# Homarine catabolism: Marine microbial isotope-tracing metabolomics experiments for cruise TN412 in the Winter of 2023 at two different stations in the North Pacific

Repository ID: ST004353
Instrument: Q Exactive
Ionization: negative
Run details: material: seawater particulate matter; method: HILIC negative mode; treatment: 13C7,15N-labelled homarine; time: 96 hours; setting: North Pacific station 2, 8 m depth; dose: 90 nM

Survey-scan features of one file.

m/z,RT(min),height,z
61.027,2.22,7.7e4,-
147.056,2.22,6.9e4,-
153.055,2.22,6.4e4,-
110.071,2.22,5.4e4,-
367.213,2.24,4.3e5,1
185.118,2.24,1.7e5,-
93.000,2.24,8.4e4,-
301.202,2.24,8.3e4,-
824.726,2.24,6.3e4,-
287.129,2.25,1.2e5,-
330.204,2.25,8.3e4,-
123.081,2.25,5.7e4,-
107.060,2.25,5.5e4,-
107.049,2.25,5.2e4,-
138.066,2.27,2.8e5,-
205.087,2.27,2.1e5,-
305.125,2.27,1.6e5,-
140.977,2.27,1.5e5,-
291.124,2.27,1.3e5,-
241.072,2.27,1.2e5,-
213.043,2.27,1.2e5,-
215.093,2.27,9.6e4,-
202.092,2.27,8.9e4,-
167.071,2.27,7.1e4,-
299.187,2.27,6.8e4,-
379.116,2.27,6.8e4,-
141.066,2.27,6.1e4,-
371.231,2.27,5.3e4,-
132.039,2.27,5.1e4,-
453.227,2.27,5.1e4,-
431.244,2.28,5.4e5,1
135.044,2.28,4.8e5,-
237.124,2.28,4.2e5,-
98.955,2.28,4.2e5,-
398.210,2.28,3.6e5,1
157.086,2.28,3.3e5,-
131.070,2.28,3.3e5,-
381.192,2.28,3.1e5,1
193.087,2.28,2.9e5,-
379.176,2.28,2.5e5,1
